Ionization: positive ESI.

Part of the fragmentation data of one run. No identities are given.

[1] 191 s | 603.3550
m/z (Th);Relative intensity
603.353;178
511.302;121
472.166;44
463.120;53
422.246;100
397.218;50
382.241;87
381.242;236
380.228;1000
311.128;51
290.197;44
289.165;62
288.169;44
288.145;55
230.092;79
208.094;57
204.106;180
164.117;57
127.087;90
122.109;60
111.034;40
105.071;48

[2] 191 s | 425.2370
m/z (Th);Relative intensity
425.243;1000
410.253;50
386.343;46
350.823;45
336.858;78
313.193;47
306.036;86
273.158;109
262.117;46
259.139;62
259.105;750
258.717;45
231.153;68
231.136;149
206.089;97
203.122;50
170.075;120
149.066;61
147.043;69
147.021;59
145.112;97
122.035;72

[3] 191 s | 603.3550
m/z (Th);Relative intensity
603.352;166
511.286;168
498.292;69
450.291;59
422.238;115
403.215;96
382.240;147
381.252;58
381.227;109
380.233;1000
352.193;48
330.184;51
323.182;78
300.164;59
288.165;215
286.183;50
251.150;71
209.134;72
204.109;264
196.093;53
188.122;114
111.032;102

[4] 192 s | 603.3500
m/z (Th);Relative intensity
585.356;79
511.286;84
507.750;62
467.300;62
404.224;108
382.245;147
381.232;200
380.227;1000
378.246;82
371.065;77
349.316;103
330.191;121
330.173;99
289.174;88
288.167;569
261.154;81
245.089;62
204.100;93
172.078;64
168.147;77
132.049;83
77.052;66

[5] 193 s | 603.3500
m/z (Th);Relative intensity
585.343;43
524.354;55
512.285;60
511.293;222
509.069;45
487.786;49
424.271;48
422.238;132
404.118;59
382.247;40
381.234;162
380.232;1000
379.257;55
378.246;62
349.223;46
348.163;48
331.188;60
330.173;190
288.166;257
207.139;101
110.076;44
110.065;71

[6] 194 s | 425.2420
m/z (Th);Relative intensity
425.240;1000
407.237;42
314.188;38
313.185;74
301.185;46
300.171;24
297.193;35
260.112;62
259.139;64
259.102;783
231.144;86
218.131;30
217.128;150
205.091;105
203.111;31
177.099;27
163.080;49
149.066;86
135.047;38

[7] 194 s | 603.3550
m/z (Th);Relative intensity
511.284;161
460.287;89
438.218;176
424.255;139
422.226;141
383.237;77
381.241;179
380.231;1000
367.259;89
347.199;87
330.170;184
298.181;87
293.043;94
288.159;635
286.190;117
270.156;124
230.122;97
204.104;347
162.028;119
160.103;117
105.073;154
81.069;87

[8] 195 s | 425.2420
m/z (Th);Relative intensity
425.240;1000
329.178;32
324.338;26
314.188;40
313.182;121
301.185;41
300.176;57
260.106;53
259.140;157
259.101;836
245.152;36
241.089;30
231.141;84
217.125;44
205.090;108
203.112;33
127.054;25

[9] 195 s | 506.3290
m/z (Th);Relative intensity
506.332;1000
407.790;104
405.211;49
376.077;54
373.060;36
372.066;96
354.240;32
320.023;32
309.140;85
308.125;152
302.987;35
266.114;46
248.106;49
208.013;73
194.053;44
169.111;32
157.069;37
155.093;33
137.075;392
117.077;50
99.107;42
77.042;41

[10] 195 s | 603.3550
m/z (Th);Relative intensity
603.352;134
588.353;49
559.394;45
516.742;43
511.298;85
467.292;42
439.276;83
424.264;64
393.095;42
382.253;97
381.232;217
380.265;63
380.226;1000
378.928;66
331.185;63
308.172;62
288.162;438
266.189;60
204.106;108
135.048;161
123.152;69
81.072;52

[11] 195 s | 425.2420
m/z (Th);Relative intensity
425.242;1000
314.196;38
313.186;99
301.183;89
300.180;54
297.201;41
285.147;53
273.154;39
260.148;44
260.103;73
259.137;139
259.102;583
231.145;104
231.112;27
218.124;36
217.125;40
205.090;217
189.225;36
149.060;41
147.047;27
144.093;34
137.063;29

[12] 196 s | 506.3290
m/z (Th);Relative intensity
506.336;1000
456.086;71
407.793;67
397.748;33
374.240;34
365.255;49
364.252;80
336.206;39
330.805;46
308.126;167
290.115;52
266.119;140
251.154;41
231.099;28
195.906;28
191.892;28
138.082;112
137.073;552
126.027;28
117.073;30
107.090;32
104.081;30

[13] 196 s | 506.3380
m/z (Th);Relative intensity
506.336;1000
465.243;29
419.248;72
417.431;36
396.440;32
392.253;76
368.816;103
364.234;32
348.000;87
309.125;31
308.129;327
290.132;78
266.118;120
258.183;37
248.110;27
246.114;63
215.114;34
153.020;40
137.074;513
124.047;30
97.103;28
95.967;32

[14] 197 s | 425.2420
m/z (Th);Relative intensity
425.237;701
367.825;204
346.775;79
330.187;125
301.196;123
273.172;127
272.178;72
259.137;270
259.104;1000
241.087;72
231.147;114
231.109;108
218.129;90
205.099;127
178.061;112
177.097;244
169.102;176
161.094;90
133.070;86
120.083;228
117.080;103
93.072;130

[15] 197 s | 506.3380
m/z (Th);Relative intensity
506.335;1000
442.199;33
426.827;44
426.803;32
425.834;75
425.812;39
405.214;31
393.244;69
392.255;72
390.311;29
364.256;46
308.130;33
291.132;54
290.119;113
262.109;54
249.120;49
248.106;35
222.966;35
194.051;68
138.080;94
137.075;580
92.060;29

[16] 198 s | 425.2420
m/z (Th);Relative intensity
425.236;1000
411.815;100
369.073;59
368.840;84
347.832;92
345.842;59
321.055;88
311.301;74
301.184;133
291.981;57
291.018;80
285.171;74
282.118;57
261.101;143
260.105;66
259.137;53
259.105;254
232.085;57
209.873;57
183.932;76
163.079;150
163.048;137

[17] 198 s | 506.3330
m/z (Th);Relative intensity
506.333;1000
488.324;25
392.253;50
365.263;17
364.250;72
308.130;82
290.118;57
248.111;22
194.051;40
191.087;18
147.060;24
137.074;468
110.062;35

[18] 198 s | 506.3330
m/z (Th);Relative intensity
506.332;1000
392.263;44
392.237;18
365.264;17
364.252;63
309.119;33
308.127;107
290.134;17
249.084;19
248.105;29
194.049;16
138.082;35
137.074;495
119.077;16

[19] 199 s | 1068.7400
m/z (Th);Relative intensity
695.513;216
664.505;183
596.438;551
570.442;281
568.435;450
483.349;782
473.310;230
465.347;423
439.335;257
370.262;842
358.280;159
352.260;1000
326.250;258
311.208;221
291.215;243
283.209;165
247.134;248
245.194;381
228.182;287
227.182;619
213.165;284
199.188;420

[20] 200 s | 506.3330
m/z (Th);Relative intensity
506.334;1000
392.253;18
364.247;41
314.388;23
308.130;108
290.117;76
272.182;21
266.119;33
244.105;20
194.044;25
152.034;31
138.082;48
137.073;490

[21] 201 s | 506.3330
m/z (Th);Relative intensity
506.332;1000
472.092;14
432.100;17
429.791;19
405.807;16
392.252;116
365.417;23
364.239;13
333.840;18
308.128;152
305.100;16
290.131;14
281.808;14
281.214;13
266.115;23
248.110;22
181.109;14
180.107;13
173.923;15
137.074;373
135.084;12
120.093;23

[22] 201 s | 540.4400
m/z (Th);Relative intensity
341.332;155
340.329;550
284.273;152
283.270;1000
128.113;35
123.122;118
102.096;320
95.091;31
84.085;38
81.074;37

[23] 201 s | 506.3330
m/z (Th);Relative intensity
506.333;1000
488.326;77
460.126;31
428.794;33
393.244;51
392.253;60
392.229;72
390.759;74
364.250;231
360.254;36
309.043;38
308.135;209
290.120;41
266.122;97
147.056;50
137.073;590
136.091;32
117.068;42
95.058;56
85.068;31
70.067;30
50.065;32

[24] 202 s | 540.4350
m/z (Th);Relative intensity
366.348;31
341.334;101
340.330;702
284.273;147
283.271;1000
123.122;244
102.094;373
95.091;47
84.083;68
81.074;73

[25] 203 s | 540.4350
m/z (Th);Relative intensity
367.344;42
341.336;163
340.332;567
284.273;112
283.272;1000
128.111;48
123.121;141
102.095;238
84.085;38
81.075;85

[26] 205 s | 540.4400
m/z (Th);Relative intensity
376.073;31
341.333;89
340.329;538
284.275;123
283.271;1000
123.123;127
102.095;290
81.073;72

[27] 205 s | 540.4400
m/z (Th);Relative intensity
376.066;35
341.333;106
340.330;561
284.274;160
283.271;1000
123.121;130
102.095;313
95.091;31
81.073;46

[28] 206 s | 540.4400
m/z (Th);Relative intensity
341.337;155
340.330;549
284.276;237
283.271;1000
123.121;126
102.096;271
84.086;41
81.073;95

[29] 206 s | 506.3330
m/z (Th);Relative intensity
506.329;990
437.173;39
429.806;39
425.694;43
418.167;39
405.210;52
393.248;114
376.077;41
366.849;50
355.177;47
308.124;70
293.989;44
225.114;53
195.017;40
181.112;46
166.054;58
152.038;53
140.981;144
137.073;1000
135.122;46
115.090;53
95.055;46

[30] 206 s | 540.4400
m/z (Th);Relative intensity
376.060;43
341.337;146
340.329;458
284.279;139
283.271;1000
152.068;35
123.120;136
102.096;389
95.089;43
84.085;104
81.075;125

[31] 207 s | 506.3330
m/z (Th);Relative intensity
506.328;1000
488.317;71
450.101;44
407.787;35
407.460;62
405.205;98
403.193;36
393.254;40
364.252;148
343.756;34
308.143;105
297.044;34
291.964;46
257.100;34
249.109;40
219.099;47
206.112;49
175.014;35
157.105;49
137.073;544
119.083;57
105.085;82

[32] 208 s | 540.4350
m/z (Th);Relative intensity
422.252;79
392.093;183
384.113;79
376.064;96
366.380;54
366.345;71
341.330;166
340.332;594
291.967;54
284.275;324
283.271;1000
242.250;74
228.038;167
223.118;52
131.177;82
129.078;57
123.124;210
102.096;198
98.985;55
95.089;70
95.054;63
81.071;71

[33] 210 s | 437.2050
m/z (Th);Relative intensity
437.204;1000
407.851;44
378.102;66
366.315;56
334.845;48
311.082;64
305.026;50
303.127;195
299.267;127
297.194;50
294.272;64
276.898;43
271.169;50
260.098;79
259.096;232
247.885;44
210.155;62
197.940;71
197.128;64
193.073;52
175.106;46
139.118;43

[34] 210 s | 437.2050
m/z (Th);Relative intensity
437.204;1000
407.195;40
376.105;43
363.176;70
350.769;34
334.015;43
303.128;112
292.977;40
283.030;38
278.046;33
259.103;68
257.127;35
256.097;35
252.979;68
235.069;36
217.136;40
217.051;56
210.162;70
147.124;33
124.080;46
84.082;69
79.056;34

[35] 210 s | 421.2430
m/z (Th);Relative intensity
394.120;127
373.357;197
372.353;118
359.327;175
347.812;184
345.829;114
330.281;114
293.978;184
283.342;206
210.069;518
195.062;114
185.096;162
156.074;145
145.105;118
145.073;1000
144.095;110
119.086;145
116.080;145
110.075;870
100.084;110
93.053;111
93.045;202

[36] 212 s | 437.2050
m/z (Th);Relative intensity
437.203;1000
395.262;42
357.840;39
351.164;45
333.248;54
303.126;153
297.188;45
293.082;41
271.138;62
241.109;120
229.127;56
229.092;36
222.841;38
209.946;52
204.168;36
182.152;36
182.058;51
156.093;36
116.072;48
110.075;38
91.061;51
81.072;51

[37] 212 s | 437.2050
m/z (Th);Relative intensity
437.203;1000
416.844;35
389.084;51
378.113;91
360.175;38
346.113;42
306.125;73
305.085;41
303.125;190
294.007;38
281.062;69
261.097;47
259.104;38
256.106;41
254.779;59
224.111;40
196.086;44
193.036;38
163.114;37
153.972;50
145.102;69
141.975;42

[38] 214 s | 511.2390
m/z (Th);Relative intensity
408.237;233
407.227;1000
406.922;30
350.079;51
241.102;43
241.084;135
217.126;70
206.086;44
192.091;32
167.091;34
162.089;32
155.089;39
129.076;64
128.068;92
115.056;37
105.075;55
95.092;42
91.056;43
79.059;43

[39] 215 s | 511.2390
m/z (Th);Relative intensity
409.238;76
408.235;275
407.230;1000
389.213;52
262.088;70
218.129;66
217.123;50
213.102;57
201.094;56
155.091;91
155.081;50
153.073;76
143.091;139
135.058;74
133.105;82
131.091;78
131.054;47
129.076;76
120.088;47
117.072;74
105.073;47
93.078;95

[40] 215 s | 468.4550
m/z (Th);Relative intensity
452.392;145
370.367;121
369.362;118
368.359;452
360.355;72
312.306;340
311.305;1000
266.267;70
231.260;177
230.267;223
212.246;103
148.118;88
147.047;60
141.099;51
121.109;49
103.099;79
102.094;410
100.080;138
85.069;90
84.081;73
81.074;69
62.062;58

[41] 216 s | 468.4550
m/z (Th);Relative intensity
416.827;59
369.365;115
368.356;303
360.345;59
358.322;108
347.815;101
344.838;52
343.316;79
328.331;96
326.312;111
312.307;474
311.304;1000
308.306;62
296.315;59
231.255;78
230.252;202
217.136;52
155.090;83
140.123;56
128.109;128
102.097;433
95.094;91

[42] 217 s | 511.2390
m/z (Th);Relative intensity
408.239;180
407.230;1000
363.232;38
241.086;135
217.128;52
213.097;33
171.138;31
165.073;31
155.092;63
154.083;30
129.077;69
128.065;39
119.090;39
118.081;31
105.074;40

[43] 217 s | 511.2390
m/z (Th);Relative intensity
408.236;233
407.228;1000
241.093;165
224.179;36
217.137;33
217.124;59
213.094;33
165.077;59
163.046;33
155.089;58
141.076;42
131.082;37
129.075;67
105.076;68
91.059;34

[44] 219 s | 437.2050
m/z (Th);Relative intensity
437.204;1000
420.149;58
361.286;31
358.901;32
345.845;32
311.835;31
307.122;102
306.991;42
303.131;72
293.086;31
285.202;40
283.273;34
273.116;90
267.069;69
259.102;32
247.886;33
217.125;51
152.042;49
146.075;30
146.060;119
133.060;31
119.094;33

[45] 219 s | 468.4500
m/z (Th);Relative intensity
369.360;132
368.360;449
313.305;135
312.308;171
311.301;1000
123.118;41
102.094;203
85.067;86
84.085;60

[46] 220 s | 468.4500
m/z (Th);Relative intensity
369.361;172
368.360;503
358.325;36
312.306;157
311.302;1000
123.123;53
103.100;52
102.096;237
85.069;70
84.083;67

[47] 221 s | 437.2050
m/z (Th);Relative intensity
437.207;1000
324.968;27
324.072;52
313.198;66
303.131;80
297.190;24
283.096;24
280.898;26
273.153;66
259.100;53
246.128;24
246.043;25
242.762;30
241.092;35
181.104;33
159.123;24
147.051;28
146.070;24
128.151;28
120.045;28
119.094;30
116.066;30

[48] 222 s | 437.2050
m/z (Th);Relative intensity
437.201;1000
421.219;34
410.279;31
409.252;31
407.357;33
396.863;33
358.830;31
350.829;33
313.180;61
303.146;42
303.123;44
299.257;61
295.170;74
273.107;65
260.146;31
251.149;31
250.251;38
200.025;49
173.101;34
156.098;30
146.061;124
130.071;31

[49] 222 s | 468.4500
m/z (Th);Relative intensity
428.794;39
370.383;32
369.368;127
368.360;699
348.971;147
328.327;46
324.153;75
313.312;33
312.313;216
311.300;1000
304.998;36
249.271;32
183.121;48
142.078;77
123.127;30
116.111;209
111.084;33
102.095;382
95.088;50
85.070;63

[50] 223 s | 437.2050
m/z (Th);Relative intensity
437.208;1000
421.250;103
404.235;87
380.819;52
378.189;52
376.068;56
313.184;155
303.117;145
300.158;54
263.156;58
232.107;149
230.137;73
164.086;60
163.073;56
158.062;115
157.110;65
147.119;58
147.046;103
126.006;60
118.074;97
95.092;52
91.055;101

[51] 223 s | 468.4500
m/z (Th);Relative intensity
369.364;325
368.360;593
349.825;69
336.869;100
312.310;223
311.303;1000
289.838;66
287.852;41
193.100;57
167.097;59
162.102;40
131.095;44
123.123;72
116.067;38
111.055;41
107.053;48
102.097;176
95.067;56
88.081;89
83.085;72
81.072;42
53.036;59

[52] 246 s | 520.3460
m/z (Th);Relative intensity
520.345;1000
477.352;106
436.763;31
428.782;31
378.288;76
378.268;48
308.150;39
308.123;295
305.313;31
290.116;88
266.113;38
249.165;73
232.079;47
215.141;58
213.200;31
184.082;39
173.097;31
146.113;61
138.078;68
137.154;36
137.073;584
86.102;38

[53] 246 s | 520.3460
m/z (Th);Relative intensity
520.348;1000
502.345;17
484.303;24
478.808;16
477.337;20
459.314;25
407.270;21
378.266;56
308.130;57
295.026;21
292.120;20
290.121;72
249.096;22
194.110;22
191.092;22
157.107;17
153.022;25
147.056;19
137.072;370
117.054;24
102.063;15
81.075;15

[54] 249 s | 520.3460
m/z (Th);Relative intensity
520.348;1000
503.315;25
477.347;33
445.265;71
407.790;20
406.265;27
380.232;24
325.197;24
312.066;32
309.126;42
308.128;82
290.121;38
248.111;37
215.131;62
184.079;25
178.082;22
165.055;29
148.053;20
147.054;30
143.095;25
137.074;564
105.077;20

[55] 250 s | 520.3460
m/z (Th);Relative intensity
520.346;1000
502.339;46
477.347;112
449.196;20
417.754;53
408.381;35
407.266;40
406.259;53
391.774;21
378.264;60
358.243;51
308.165;45
308.128;196
292.117;34
290.127;61
248.109;27
187.012;29
184.083;77
152.035;29
147.052;19
138.071;22
137.073;301

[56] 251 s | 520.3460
m/z (Th);Relative intensity
520.343;1000
477.336;50
459.324;24
456.075;17
425.798;52
407.264;52
406.264;82
378.271;96
308.130;125
290.123;21
276.232;22
266.126;20
249.107;31
247.182;19
229.155;26
204.117;16
194.048;17
183.048;27
162.011;17
148.063;17
138.073;20
137.074;403

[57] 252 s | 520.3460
m/z (Th);Relative intensity
520.348;1000
502.337;54
478.340;39
478.227;21
477.359;20
477.334;29
406.264;100
389.255;19
370.902;18
347.820;21
322.153;21
308.135;154
302.296;21
290.120;30
266.120;22
248.108;44
244.259;39
194.036;28
152.041;55
137.073;502
86.098;16

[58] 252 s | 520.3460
m/z (Th);Relative intensity
520.346;1000
511.416;22
477.356;21
475.320;14
459.348;36
408.797;44
407.275;44
406.263;19
379.270;42
378.266;69
350.778;13
308.123;57
302.233;42
290.114;56
266.112;72
248.101;31
221.105;31
194.044;38
184.079;19
152.034;28
138.074;25
137.073;273

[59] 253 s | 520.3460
m/z (Th);Relative intensity
520.347;1000
502.344;26
491.274;21
484.349;17
443.809;23
407.810;29
407.786;45
406.286;29
406.254;43
378.281;29
359.912;25
319.971;17
308.133;120
290.128;131
275.090;22
266.118;27
248.105;46
232.078;19
205.069;17
138.075;21
137.075;481
97.090;20

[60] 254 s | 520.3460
m/z (Th);Relative intensity
520.342;1000
477.329;42
433.407;36
426.796;27
413.297;27
407.270;49
407.113;29
406.271;31
406.251;50
402.006;37
378.286;51
308.142;32
308.128;152
299.203;36
290.120;36
268.274;34
246.125;27
233.141;28
226.261;36
196.015;27
137.073;474
104.112;27

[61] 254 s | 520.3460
m/z (Th);Relative intensity
520.348;1000
407.272;35
406.261;99
405.217;20
378.277;45
372.071;20
361.224;15
322.278;21
309.128;26
308.140;59
308.119;20
304.368;16
290.119;141
249.091;26
248.110;37
211.080;23
189.137;14
178.108;17
147.058;22
138.084;18
137.072;396
107.093;16

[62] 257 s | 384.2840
m/z (Th);Relative intensity
338.386;56
307.860;56
305.872;56
291.851;90
289.843;166
268.855;54
251.177;63
223.214;54
180.982;67
177.000;63
165.067;65
153.130;58
149.131;191
130.065;89
130.056;342
119.054;92
109.106;54
107.085;54
102.057;251
95.085;56
84.049;1000
70.067;56

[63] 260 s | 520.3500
m/z (Th);Relative intensity
520.348;1000
503.358;13
406.264;45
378.271;63
308.131;119
290.116;39
266.121;24
249.095;13
248.105;32
194.049;16
138.073;21
137.074;365
